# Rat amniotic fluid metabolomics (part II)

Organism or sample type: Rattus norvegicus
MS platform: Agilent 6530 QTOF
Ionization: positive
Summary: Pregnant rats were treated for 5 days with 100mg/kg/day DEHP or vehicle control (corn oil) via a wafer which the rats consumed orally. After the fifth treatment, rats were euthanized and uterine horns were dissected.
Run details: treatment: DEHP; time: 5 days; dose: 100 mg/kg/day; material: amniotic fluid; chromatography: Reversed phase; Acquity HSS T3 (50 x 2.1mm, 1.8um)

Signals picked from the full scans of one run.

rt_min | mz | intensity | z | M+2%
8.48 | 412.210 | 2.4e3 | 1 | -
8.49 | 203.580 | 6.1e3 | - | -
8.49 | 191.571 | 5.0e3 | - | -
8.49 | 212.588 | 3.5e3 | - | -
8.49 | 160.569 | 2.6e3 | - | -
8.49 | 184.560 | 2.1e3 | - | -
8.49 | 558.168 | 2.0e3 | 2 | -
8.49 | 162.053 | 3.5e3 | - | -
8.49 | 732.244 | 3.4e3 | 1 | 39
8.49 | 483.122 | 2.9e3 | - | -
8.49 | 192.076 | 1.7e3 | - | -
8.50 | 737.254 | 7.7e3 | 1 | 26
8.50 | 190.089 | 6.2e3 | - | -
8.50 | 432.105 | 5.7e3 | - | -
8.50 | 335.124 | 4.7e3 | 2 | -
8.50 | 904.311 | 4.6e3 | 2 | -
8.50 | 747.210 | 4.0e3 | 1 | -
8.50 | 777.242 | 3.9e3 | 1 | 39
8.50 | 485.124 | 2.7e3 | - | -
8.50 | 235.081 | 2.6e3 | - | -
8.50 | 752.232 | 1.9e3 | 1 | -
8.50 | 911.792 | 1.8e3 | 2 | -
8.51 | 347.151 | 4.6e3 | 1 | -
8.51 | 169.576 | 4.5e3 | 2 | -
8.51 | 221.132 | 3.4e3 | - | -
8.51 | 718.274 | 3.4e3 | - | -
8.51 | 385.105 | 3.2e3 | 1 | -
8.51 | 746.205 | 2.6e3 | - | -
8.51 | 361.165 | 2.2e3 | 1 | -
8.51 | 417.116 | 2.0e3 | 1 | -
8.51 | 478.089 | 1.9e3 | - | -
8.51 | 720.250 | 1.8e3 | 2 | -
8.51 | 368.122 | 1.7e3 | 2 | -
8.51 | 704.272 | 1.7e3 | 2 | -
8.51 | 675.276 | 1.7e3 | 1 | -
8.52 | 741.244 | 6.9e3 | 2 | -
8.52 | 773.232 | 6.2e3 | 1 | 47
8.52 | 304.124 | 6.0e3 | 2 | -
8.52 | 297.150 | 5.5e3 | - | -
8.52 | 473.116 | 5.0e3 | 1 | 11
8.52 | 237.128 | 3.4e3 | - | -
8.52 | 723.253 | 2.6e3 | 2 | -
8.52 | 415.129 | 1.8e3 | - | -
8.52 | 312.282 | 1.8e3 | - | -
8.52 | 897.317 | 1.8e3 | 2 | -
8.52 | 719.264 | 1.7e3 | - | -
8.53 | 731.239 | 7.6e3 | - | -
8.53 | 301.144 | 5.0e3 | - | -
8.53 | 409.125 | 2.9e3 | - | -
8.53 | 447.076 | 2.7e3 | 1 | -
8.53 | 933.288 | 2.0e3 | 2 | -
8.54 | 211.095 | 6.1e3 | - | -
8.54 | 429.089 | 3.9e3 | 1 | -
8.54 | 467.151 | 3.4e3 | - | -
8.54 | 190.590 | 2.0e3 | - | -
8.54 | 335.627 | 1.9e3 | - | -
8.54 | 204.561 | 4.7e3 | - | -
8.54 | 213.101 | 2.0e3 | - | -
8.55 | 219.100 | 3.1e3 | - | -
8.56 | 181.085 | 2.2e3 | - | -
8.58 | 136.041 | 1.8e3 | - | -
8.59 | 148.076 | 6.2e3 | - | -
8.61 | 143.106 | 3.4e3 | - | -
8.61 | 143.031 | 1.8e3 | - | -
8.62 | 116.985 | 2.6e3 | - | -
8.69 | 170.990 | 2.3e3 | - | -
8.69 | 211.098 | 2.3e3 | - | -
8.72 | 184.995 | 2.9e3 | - | -
8.72 | 144.985 | 2.0e3 | - | -
8.72 | 238.107 | 2.0e3 | - | -
8.74 | 437.237 | 5.6e3 | 1 | -
8.75 | 186.993 | 2.0e3 | - | -
8.78 | 361.141 | 1.7e3 | - | -
8.79 | 116.985 | 2.5e3 | - | -
8.81 | 85.043 | 2.9e3 | - | -
8.81 | 143.032 | 2.5e3 | - | -
8.81 | 144.987 | 1.9e3 | - | -
8.83 | 127.985 | 2.9e3 | - | -
8.83 | 143.106 | 2.0e3 | - | -
8.84 | 594.043 | 3.3e3 | - | -
8.87 | 593.794 | 2.3e3 | 2 | -
8.91 | 245.128 | 2.8e3 | 1 | -
8.91 | 267.112 | 2.2e3 | - | -
8.92 | 205.568 | 8.3e3 | 2 | -
8.92 | 433.117 | 7.4e3 | - | -
8.92 | 183.573 | 5.9e3 | 2 | -
8.92 | 226.082 | 5.5e3 | 2 | -
8.92 | 241.158 | 5.0e3 | 1 | -
8.92 | 345.170 | 2.2e3 | - | -
8.92 | 185.047 | 2.1e3 | - | -
8.92 | 168.986 | 1.7e3 | - | -
8.93 | 204.087 | 4.9e3 | 2 | -
8.93 | 368.137 | 2.6e3 | 2 | -
8.93 | 366.191 | 2.6e3 | - | -
8.93 | 214.573 | 2.3e3 | 2 | -
8.93 | 372.148 | 2.3e3 | - | -
8.93 | 388.650 | 2.1e3 | 2 | -
8.93 | 474.144 | 2.0e3 | - | -
8.93 | 161.578 | 1.9e3 | - | -
8.93 | 475.135 | 1.8e3 | - | -
